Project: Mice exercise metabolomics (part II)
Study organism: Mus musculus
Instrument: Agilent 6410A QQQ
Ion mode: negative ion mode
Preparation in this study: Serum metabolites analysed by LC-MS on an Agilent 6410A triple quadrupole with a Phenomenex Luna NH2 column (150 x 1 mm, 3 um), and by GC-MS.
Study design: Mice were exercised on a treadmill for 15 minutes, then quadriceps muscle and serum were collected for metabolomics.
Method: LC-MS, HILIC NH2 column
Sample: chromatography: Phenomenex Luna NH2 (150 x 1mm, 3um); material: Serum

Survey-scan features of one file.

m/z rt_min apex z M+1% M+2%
826.669 1.99 5.0e3 1 61 -
622.544 1.99 4.5e3 1 58 -
814.560 1.99 4.0e3 1 53 -
675.522 1.99 3.9e3 1 50 -
624.560 2.01 5.9e4 1 45 13
564.539 2.01 4.7e4 1 39 10
59.017 2.01 2.8e4 - - -
653.538 2.01 1.6e4 1 47 28
627.529 2.01 1.2e4 1 37 13
706.636 2.01 9.5e3 1 50 -
677.538 2.01 8.1e3 1 46 -
703.553 2.01 7.3e3 - - -
701.536 2.01 6.2e3 1 45 -
646.617 2.01 5.5e3 1 56 -
708.649 2.01 4.5e3 1 48 -
680.580 2.01 4.5e3 - - -
788.539 2.01 4.2e3 - - -
336.331 2.02 5.9e4 1 28 4
417.324 2.02 9.6e3 1 25 -
473.222 2.02 9.3e3 1 30 -
836.547 2.02 7.5e3 1 54 -
389.293 2.02 6.0e3 1 30 -
600.514 2.02 5.6e3 1 43 -
826.676 2.02 5.5e3 1 55 34
880.580 2.02 5.4e3 1 51 36
242.179 2.02 4.4e3 - - -
596.529 2.02 4.2e3 1 45 19
415.307 2.02 4.1e3 - - -
426.359 2.02 4.0e3 - - -
446.193 2.04 6.0e3 - - -
154.949 2.07 6.5e3 - - -
193.074 2.07 6.0e3 1 11 -
445.190 2.09 2.0e4 - - -
253.094 2.09 4.3e3 - - -
978.979 2.41 1.3e4 - - -
966.998 2.41 8.7e3 1 21 -
241.108 2.42 5.9e3 - - -
431.226 2.42 3.9e3 1 25 95
955.972 2.44 1.6e4 1 24 37
333.159 2.44 7.0e3 1 23 -
113.061 2.44 6.1e3 1 14 -
347.171 2.44 5.4e3 - - -
155.072 2.44 5.1e3 - - -
317.162 2.44 4.8e3 - - -
373.189 2.44 4.7e3 - - -
389.191 2.44 4.5e3 - - -
185.084 2.44 4.2e3 - - -
375.188 2.44 4.2e3 1 24 -
449.234 2.44 4.1e3 1 30 82
447.228 2.44 4.0e3 1 32 -
299.150 2.44 3.9e3 - - -
996.011 2.46 2.7e4 1 22 -
391.198 2.46 6.0e3 - - -
405.213 2.46 4.3e3 - - -
407.198 2.47 4.7e3 - - -
626.345 2.49 1.7e4 1 44 33
850.563 2.49 1.2e4 1 58 41
121.041 2.49 9.5e3 - - -
826.674 2.49 9.4e3 1 53 24
602.345 2.49 5.9e3 - - -
264.161 2.49 5.6e3 - - -
578.344 2.49 5.5e3 - - -
826.560 2.49 4.3e3 1 57 -
810.678 2.49 4.1e3 - - -
864.576 2.51 1.5e5 1 54 38
840.573 2.51 5.5e4 1 52 36
818.588 2.51 5.3e4 1 47 21
816.572 2.51 3.7e4 1 48 -
554.346 2.51 3.1e4 1 32 -
892.605 2.51 1.8e4 1 54 33
804.561 2.51 1.7e4 1 55 24
868.599 2.51 1.6e4 1 30 -
844.602 2.51 1.2e4 - - -
761.573 2.51 1.0e4 - - -
582.374 2.51 8.5e3 - - -
890.589 2.51 7.8e3 1 56 -
871.690 2.51 7.2e3 1 52 -
556.331 2.51 7.0e3 - - -
580.357 2.51 6.1e3 - - -
846.622 2.51 5.7e3 1 50 -
888.575 2.51 5.6e3 1 51 -
848.585 2.51 4.9e3 1 46 -
780.556 2.51 3.9e3 - - -
802.563 2.52 7.4e3 1 52 -
836.524 2.56 4.7e4 1 54 -
838.539 2.56 3.3e4 1 50 -
834.512 2.56 8.2e3 1 65 -
810.508 2.57 1.0e4 1 49 -
812.524 2.57 1.0e4 1 50 -
814.540 2.57 6.9e3 1 47 -
790.542 2.59 1.1e6 1 49 18
746.516 2.59 5.5e5 1 48 29
788.526 2.59 2.8e5 1 48 -
774.545 2.59 2.4e5 1 45 32
772.530 2.59 1.6e5 1 47 -
786.510 2.59 1.4e5 1 47 -
760.513 2.59 3.7e4 1 48 -
770.517 2.59 2.1e4 1 50 -
327.234 2.59 9.6e3 1 23 -
784.494 2.59 8.6e3 1 52 -
762.511 2.61 7.6e5 1 47 22
766.540 2.61 1.2e5 1 46 16
738.510 2.61 4.0e4 1 45 -
722.514 2.61 3.4e4 1 44 28
740.523 2.61 1.6e4 1 38 -
734.483 2.61 5.8e3 1 51 -
736.505 2.61 5.7e3 - - -
720.498 2.61 4.5e3 1 49 -
742.541 2.62 2.9e4 1 45 34
726.545 2.62 2.2e4 1 45 -
700.530 2.62 1.8e4 1 42 22
714.512 2.62 1.4e4 1 48 -
728.559 2.62 1.2e4 1 41 19
716.525 2.62 1.2e4 1 38 22
698.515 2.62 5.8e3 1 45 -
154.950 2.67 8.2e3 - - -
208.074 2.76 4.3e3 - - -
172.961 2.81 1.3e4 - - -
253.096 2.82 9.4e3 - - -
171.141 2.84 5.7e3 1 13 -
789.613 2.84 4.3e3 - - -
737.594 2.86 9.5e3 - - -
763.598 2.86 7.5e3 1 52 -
143.111 2.86 4.5e3 - - -
193.073 2.87 1.1e4 - - -
738.579 2.87 4.2e3 - - -
777.581 2.89 4.0e3 1 57 -
227.205 2.89 3.9e3 - - -
207.072 2.91 2.3e4 - - -
825.606 2.91 8.8e3 1 58 22
779.603 2.91 4.5e3 1 47 29
489.279 2.91 4.0e3 1 35 34
819.533 2.92 6.7e3 1 46 -
817.518 2.92 3.9e3 - - -
243.068 2.96 8.0e3 - - -
464.316 2.96 4.2e3 - - -
480.312 2.99 1.9e4 1 32 6
783.559 2.99 5.6e3 1 50 23
462.301 2.99 5.1e3 - - -
524.280 3.02 5.8e4 1 31 13
436.285 3.04 8.3e3 - - -
821.539 3.04 6.2e3 1 53 30
478.294 3.06 7.2e3 - - -
500.280 3.06 6.6e3 1 35 -
473.283 3.06 6.5e3 1 39 -
243.065 3.07 9.5e3 - - -
890.638 3.07 8.2e3 1 45 -
452.280 3.09 1.1e4 1 31 8
888.624 3.09 9.9e3 1 55 -
285.106 3.09 7.2e3 - - -
797.535 3.09 4.0e3 1 42 -
793.512 3.11 6.3e3 1 47 -
795.521 3.11 5.7e3 - - -
154.948 3.11 5.6e3 - - -
775.549 3.12 1.7e4 - - -
465.305 3.12 7.1e3 1 32 -
421.228 3.14 9.8e4 1 23 9
773.534 3.14 3.1e4 - - -
771.518 3.14 1.1e4 - - -
171.139 3.14 5.2e3 - - -
769.503 3.16 8.4e3 1 58 -
761.537 3.16 4.2e3 - - -
747.520 3.17 2.4e5 1 43 13
745.504 3.19 3.3e4 - - -
721.504 3.22 1.8e4 1 44 14
719.489 3.22 8.0e3 1 48 -
293.181 3.26 1.4e4 1 17 11
141.018 3.27 5.8e3 - - -
279.164 3.34 7.1e3 1 16 -
193.058 3.34 4.2e3 - - -
339.201 3.36 1.8e4 1 24 -
248.974 3.37 6.9e3 - - -
113.025 3.37 4.8e3 - - -
367.359 3.37 4.6e3 1 32 -
265.149 3.42 2.5e4 1 14 8
325.186 3.44 1.1e5 1 20 7
119.035 3.46 6.7e3 - - -
215.034 3.47 7.4e3 1 10 -
181.073 3.47 5.9e3 - - -
89.027 3.52 7.6e3 - - -
367.109 3.54 5.8e3 1 16 -
311.169 3.56 1.2e5 1 20 7
183.013 3.57 4.4e3 - - -
337.311 3.61 6.6e3 1 29 -
239.071 3.61 4.0e3 - - -
311.294 3.62 8.3e3 1 21 -
152.045 3.62 5.1e3 - - -
297.154 3.64 3.6e4 1 19 -
499.364 3.71 5.8e3 1 31 -
355.266 3.71 4.9e3 1 23 -
297.278 3.72 4.1e3 1 25 -
310.283 3.74 6.6e3 - - -
914.579 3.74 6.3e3 - - -
212.067 3.74 5.4e3 1 22 -
909.551 3.77 2.0e5 1 53 -
911.564 3.79 1.0e5 1 45 18
309.280 3.79 2.3e4 - - -
331.263 3.79 1.8e4 1 21 -
1038.602 3.79 5.7e3 1 63 -
907.534 3.84 9.4e3 1 55 -
